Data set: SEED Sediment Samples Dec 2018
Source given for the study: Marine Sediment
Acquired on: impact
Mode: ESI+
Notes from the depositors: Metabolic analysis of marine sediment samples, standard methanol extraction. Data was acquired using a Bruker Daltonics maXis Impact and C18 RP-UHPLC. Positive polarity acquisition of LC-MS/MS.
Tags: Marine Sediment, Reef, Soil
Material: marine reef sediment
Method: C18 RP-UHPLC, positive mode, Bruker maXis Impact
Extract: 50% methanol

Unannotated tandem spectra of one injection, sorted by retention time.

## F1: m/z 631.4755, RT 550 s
355.0695: I = 4
368.8846: I = 4
393.2959: I = 5
413.2680: I = 3
631.4763: I = 100

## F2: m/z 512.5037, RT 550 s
88.0755: I = 2
102.0897: I = 2
228.2283: I = 4
256.2623: I = 100
257.2671: I = 16
258.2700: I = 3
274.2747: I = 9
283.2624: I = 87
284.2660: I = 13
311.2948: I = 3
312.2904: I = 3
512.5029: I = 75

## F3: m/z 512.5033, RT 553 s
88.0735: I = 5
102.0904: I = 5
184.8859: I = 2
228.2312: I = 5
229.2378: I = 1
255.2311: I = 1
256.2626: I = 100
257.2651: I = 15
258.2719: I = 3
274.2751: I = 11
283.2625: I = 92
284.2650: I = 16
284.8132: I = 2
285.2701: I = 2
311.2944: I = 4
312.2917: I = 2
512.5029: I = 86

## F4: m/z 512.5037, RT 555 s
88.0753: I = 2
102.0904: I = 4
184.8884: I = 2
212.2372: I = 1
228.2305: I = 4
256.2629: I = 100
257.2652: I = 18
274.2723: I = 9
283.2628: I = 94
284.2662: I = 20
285.2679: I = 3
311.2923: I = 9
512.5027: I = 78

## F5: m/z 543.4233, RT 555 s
184.8877: I = 9
256.2674: I = 8
257.2628: I = 3
283.2661: I = 3
284.2943: I = 7
284.8103: I = 3
311.2935: I = 6
312.3035: I = 4
540.5333: I = 14
541.5393: I = 6
543.4219: I = 100

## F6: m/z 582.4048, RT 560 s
140.0676: I = 3
354.0797: I = 3
558.0204: I = 11
582.4017: I = 100

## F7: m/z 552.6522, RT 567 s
184.8876: I = 8
220.1297: I = 8
280.2608: I = 11
282.2774: I = 12
286.0834: I = 5
298.3476: I = 7
535.5200: I = 6
550.6304: I = 100

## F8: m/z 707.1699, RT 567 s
184.8893: I = 1
223.0625: I = 3
266.9994: I = 1
281.0504: I = 2
284.8129: I = 2
286.0103: I = 2
287.0012: I = 2
299.0650: I = 2
343.0160: I = 2
355.0736: I = 4
356.0708: I = 3
357.0709: I = 6
358.0656: I = 1
359.0267: I = 1
361.0305: I = 1
373.0954: I = 2
430.0832: I = 1
431.0874: I = 1
707.1691: I = 100

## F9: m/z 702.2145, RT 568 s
73.0471: I = 19
162.9020: I = 12
223.0621: I = 53
266.9969: I = 24
281.0515: I = 41
282.0447: I = 14
284.8137: I = 16
285.0057: I = 31
297.0840: I = 16
299.0619: I = 29
300.0599: I = 16
341.0175: I = 31
342.7719: I = 18
343.0133: I = 12
355.0689: I = 100
356.0696: I = 37
357.0624: I = 35
359.0255: I = 32
371.1004: I = 34
372.0941: I = 17
429.0860: I = 23
430.0880: I = 13

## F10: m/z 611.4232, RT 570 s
184.8859: I = 2
285.8161: I = 2
355.0710: I = 2
611.4229: I = 100

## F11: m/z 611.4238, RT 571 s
190.8978: I = 3
283.2608: I = 5
284.8125: I = 4
355.0743: I = 4
413.2612: I = 2
611.4224: I = 100

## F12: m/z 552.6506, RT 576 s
184.8879: I = 12
282.2817: I = 12
296.2599: I = 13
298.3489: I = 5
550.6282: I = 100

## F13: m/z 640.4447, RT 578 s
140.9066: I = 4
283.2598: I = 5
284.8103: I = 15
285.8140: I = 6
302.8262: I = 4
637.1523: I = 10
640.4452: I = 100

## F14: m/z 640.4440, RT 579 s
162.9068: I = 2
184.8845: I = 2
283.2612: I = 4
284.8105: I = 5
285.8124: I = 2
342.7711: I = 2
637.1491: I = 2
640.4422: I = 100

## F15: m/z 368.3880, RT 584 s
140.0645: I = 4
184.8889: I = 4
186.2212: I = 3
200.2011: I = 26
266.9915: I = 3
368.3884: I = 100

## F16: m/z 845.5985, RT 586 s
80.9477: I = 5
140.0673: I = 5
284.8131: I = 6
285.8108: I = 4
342.7719: I = 7
352.7988: I = 4
413.2676: I = 3
845.5993: I = 100

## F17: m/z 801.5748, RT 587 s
227.1993: I = 1
228.2018: I = 1
284.8123: I = 1
801.5707: I = 100

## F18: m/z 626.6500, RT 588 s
80.9472: I = 3
190.9007: I = 6
245.9340: I = 3
290.9251: I = 4
291.0083: I = 3
311.9520: I = 2
342.7754: I = 3
349.9707: I = 2
355.0749: I = 3
393.9724: I = 3
394.9716: I = 3
413.9872: I = 2
415.9695: I = 2
456.9917: I = 3
477.9843: I = 2
478.9903: I = 4
540.0107: I = 4
541.0081: I = 14
542.0061: I = 9
558.0182: I = 2
559.0290: I = 5
560.0316: I = 4
622.0244: I = 4
623.0334: I = 100
623.3721: I = 3
623.9662: I = 2
624.0320: I = 84
625.0370: I = 10

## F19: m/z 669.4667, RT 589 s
140.0690: I = 3
284.8132: I = 14
311.2912: I = 3
342.7701: I = 4
359.0228: I = 3
667.3959: I = 3
669.4646: I = 100

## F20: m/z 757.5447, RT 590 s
80.9487: I = 1
182.8750: I = 1
227.2020: I = 1
284.8117: I = 1
342.7769: I = 1
557.3546: I = 1
757.5452: I = 100

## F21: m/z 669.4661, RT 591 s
117.0889: I = 2
119.0837: I = 2
190.9016: I = 3
284.8137: I = 8
285.8152: I = 2
286.8141: I = 2
669.4668: I = 100

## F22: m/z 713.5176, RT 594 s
184.8898: I = 1
190.9009: I = 1
242.8433: I = 1
284.8152: I = 2
711.3737: I = 1
711.4315: I = 1
713.5179: I = 100

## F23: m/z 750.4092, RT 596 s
80.9472: I = 1
107.9649: I = 1
190.9010: I = 3
248.8600: I = 1
284.8138: I = 1
285.8184: I = 2
653.3161: I = 1
693.3533: I = 1
695.3469: I = 2
709.3827: I = 100
710.3856: I = 51
711.3806: I = 53
712.3818: I = 22
713.3896: I = 4
750.4074: I = 1

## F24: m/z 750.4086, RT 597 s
184.8861: I = 2
190.9014: I = 1
198.8615: I = 2
284.8133: I = 3
345.7694: I = 1
413.2590: I = 2
693.3445: I = 1
694.3554: I = 2
695.3441: I = 2
709.2508: I = 1
709.3809: I = 100
710.3851: I = 47
711.3835: I = 58
712.3833: I = 21
713.3911: I = 2

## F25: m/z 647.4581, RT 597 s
80.9482: I = 3
140.9053: I = 3
147.1180: I = 3
184.8853: I = 3
189.1613: I = 3
190.9015: I = 3
227.1982: I = 4
284.8144: I = 5
291.1160: I = 5
347.1739: I = 9
403.2320: I = 3
441.2937: I = 13
442.2916: I = 7
443.2999: I = 2
591.3947: I = 4
647.4586: I = 100

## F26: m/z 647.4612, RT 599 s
147.1160: I = 3
184.8860: I = 3
189.1646: I = 3
217.1053: I = 3
284.8123: I = 5
291.1155: I = 4
292.1242: I = 2
342.7692: I = 3
347.1777: I = 16
348.1789: I = 4
441.2961: I = 17
442.2981: I = 5
647.4592: I = 100

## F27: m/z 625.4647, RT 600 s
331.9528: I = 2
393.9699: I = 3
413.9744: I = 2
415.9739: I = 2
455.9884: I = 2
475.9927: I = 3
477.9893: I = 5
540.0057: I = 12
541.0057: I = 2
558.0169: I = 4
622.0286: I = 100
623.0328: I = 24
625.4662: I = 4

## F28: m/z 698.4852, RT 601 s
80.9482: I = 3
190.9028: I = 9
698.4868: I = 100

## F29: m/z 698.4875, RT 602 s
80.9470: I = 4
82.9443: I = 2
140.0653: I = 2
184.8905: I = 3
190.9032: I = 8
196.8693: I = 2
284.8131: I = 3
342.7792: I = 2
698.4870: I = 100

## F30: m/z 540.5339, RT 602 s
184.8855: I = 5
255.2313: I = 5
256.2632: I = 56
257.2676: I = 9
274.2795: I = 7
281.2947: I = 7
282.2769: I = 25
283.2652: I = 29
284.2922: I = 41
284.8089: I = 5
285.2945: I = 7
299.3094: I = 7
311.2946: I = 42
312.2991: I = 9
356.0836: I = 5
371.1577: I = 5
538.3495: I = 6
540.5356: I = 100

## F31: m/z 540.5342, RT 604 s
80.9475: I = 13
184.8884: I = 6
196.8663: I = 6
198.8594: I = 6
256.2632: I = 76
257.2669: I = 20
274.2775: I = 11
282.2766: I = 42
283.2611: I = 38
284.2970: I = 57
285.2801: I = 6
299.3092: I = 11
311.2953: I = 73
312.2963: I = 12
355.0695: I = 9
356.0742: I = 5
371.1664: I = 11
537.3252: I = 6
540.5367: I = 100

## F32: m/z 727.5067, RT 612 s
140.0772: I = 4
284.8221: I = 4
343.7747: I = 3
685.4350: I = 31
686.4456: I = 13
727.5093: I = 100

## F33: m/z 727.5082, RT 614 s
80.9492: I = 4
158.9620: I = 4
190.8987: I = 3
223.8819: I = 3
285.8168: I = 3
400.7314: I = 3
685.4315: I = 37
686.4423: I = 14
727.5055: I = 100

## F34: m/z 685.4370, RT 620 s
82.9436: I = 8
190.9013: I = 11
685.4372: I = 100

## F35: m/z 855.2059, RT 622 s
140.0656: I = 4
190.8984: I = 8
223.0643: I = 6
225.0473: I = 3
268.0012: I = 4
281.0541: I = 4
283.0465: I = 3
285.0061: I = 5
286.0095: I = 4
300.0604: I = 4
301.0632: I = 4
342.7642: I = 3
343.0153: I = 3
355.0707: I = 15
356.0716: I = 18
357.0645: I = 15
358.0617: I = 5
359.0280: I = 5
360.0235: I = 5
371.0973: I = 7
372.0988: I = 5
373.0938: I = 6
429.0884: I = 6
430.0891: I = 3
431.0857: I = 8
447.1144: I = 4
855.2095: I = 100

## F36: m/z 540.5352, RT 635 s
80.9470: I = 6
102.0794: I = 5
158.9618: I = 5
184.8890: I = 5
256.2618: I = 49
257.2632: I = 16
274.2733: I = 7
282.2797: I = 21
283.2621: I = 50
284.2633: I = 8
284.2952: I = 31
285.2960: I = 13
311.2940: I = 54
312.2929: I = 10
371.1657: I = 5
537.2432: I = 4
537.3325: I = 6
540.5350: I = 100

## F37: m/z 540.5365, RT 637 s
80.9474: I = 7
90.9760: I = 5
140.0675: I = 5
256.2619: I = 81
257.2651: I = 19
274.2762: I = 4
282.2809: I = 17
283.2617: I = 37
284.2942: I = 28
311.2949: I = 51
312.2993: I = 19
371.1647: I = 5
537.2538: I = 9
537.3392: I = 7
540.5343: I = 100

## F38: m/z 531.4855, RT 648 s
80.9489: I = 5
90.9766: I = 6
132.9861: I = 4
140.0669: I = 4
158.9627: I = 7
206.8914: I = 5
318.7913: I = 5
528.2210: I = 4
528.4000: I = 4
529.3688: I = 5
531.4868: I = 100

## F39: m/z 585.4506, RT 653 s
80.9329: I = 1
80.9469: I = 3
90.9774: I = 1
196.8650: I = 1
216.9192: I = 2
299.1189: I = 1
529.3849: I = 5
530.3964: I = 2
558.0072: I = 2
585.4493: I = 100

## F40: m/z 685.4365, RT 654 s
80.9466: I = 3
90.9744: I = 3
107.9661: I = 2
158.9614: I = 4
181.0879: I = 2
216.9198: I = 5
218.9174: I = 3
226.9501: I = 4
437.1899: I = 2
685.4372: I = 100

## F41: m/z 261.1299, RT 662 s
179.1046: I = 5
190.0938: I = 3
259.1121: I = 9
261.1291: I = 100

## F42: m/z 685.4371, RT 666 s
90.9735: I = 1
158.9634: I = 1
216.9207: I = 1
685.4354: I = 100

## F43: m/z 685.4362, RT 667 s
685.4365: I = 100

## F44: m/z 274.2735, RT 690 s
80.9476: I = 7
88.0730: I = 8
106.0869: I = 9
133.9283: I = 5
212.2370: I = 5
217.1045: I = 4
230.1402: I = 7
254.2489: I = 5
256.2635: I = 16
257.2694: I = 4
274.2740: I = 100

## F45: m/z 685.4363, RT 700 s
90.9754: I = 2
107.9679: I = 1
158.9617: I = 3
162.9935: I = 2
216.9228: I = 3
226.9498: I = 3
437.1908: I = 1
685.4362: I = 100

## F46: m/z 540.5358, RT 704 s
90.9750: I = 4
135.0033: I = 3
254.2479: I = 2
256.2625: I = 24
257.2659: I = 5
281.2924: I = 14
282.2789: I = 100
283.2812: I = 20
284.2924: I = 9
285.2971: I = 3
299.3057: I = 22
300.3102: I = 7
311.2948: I = 16
312.2980: I = 6
537.2416: I = 4
537.3360: I = 2
538.2515: I = 4
540.5340: I = 29
